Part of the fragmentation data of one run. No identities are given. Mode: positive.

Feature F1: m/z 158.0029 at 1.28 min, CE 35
  (107.0401, 27.4)
  (117.0330, 100.0)

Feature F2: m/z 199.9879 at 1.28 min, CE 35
  (74.1738, 5.5)
  (158.9651, 100.0)
  (176.8298, 2.9)

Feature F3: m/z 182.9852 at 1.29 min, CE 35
  (139.0312, 5.3)
  (141.9687, 100.0)

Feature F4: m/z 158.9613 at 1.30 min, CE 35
  (97.0247, 100.0)
  (98.0443, 3.8)
  (101.0359, 3.3)
  (107.0431, 27.7)
  (114.1038, 2.5)
  (114.9860, 17.8)
  (116.9926, 98.5)
  (117.9736, 8.6)
  (128.9870, 7.1)

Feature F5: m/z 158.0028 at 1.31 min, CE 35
  (107.0401, 28.4)
  (116.9858, 100.0)

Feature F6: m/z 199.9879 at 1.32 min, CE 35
  (158.9418, 100.0)
  (176.9157, 3.3)

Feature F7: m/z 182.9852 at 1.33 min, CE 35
  (139.1029, 5.7)
  (141.9652, 100.0)

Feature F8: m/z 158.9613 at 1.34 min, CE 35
  (97.0350, 91.1)
  (98.0182, 4.2)
  (101.0634, 3.0)
  (107.0877, 29.1)
  (114.1492, 3.4)
  (115.0085, 16.2)
  (117.0271, 100.0)
  (118.0883, 9.3)
  (129.0492, 7.0)

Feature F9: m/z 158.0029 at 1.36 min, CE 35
  (107.0535, 28.8)
  (117.0166, 100.0)

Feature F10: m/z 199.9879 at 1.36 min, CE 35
  (158.9570, 100.0)
  (176.8915, 3.1)

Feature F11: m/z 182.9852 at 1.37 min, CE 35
  (139.0602, 5.1)
  (142.0014, 100.0)

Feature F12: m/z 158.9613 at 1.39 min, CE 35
  (97.0681, 100.0)
  (98.0608, 4.8)
  (101.0606, 2.4)
  (107.0253, 26.3)
  (114.1502, 2.8)
  (115.0185, 16.5)
  (116.1109, 6.4)
  (117.0413, 97.9)
  (118.0026, 8.8)
  (128.9867, 7.4)

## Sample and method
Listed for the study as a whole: Physcomitrium patens, blank sample
Acquired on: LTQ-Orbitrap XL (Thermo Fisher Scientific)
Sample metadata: organism: Physcomitrium patens; treatment: 18O treatment; strain: Gransden
Project: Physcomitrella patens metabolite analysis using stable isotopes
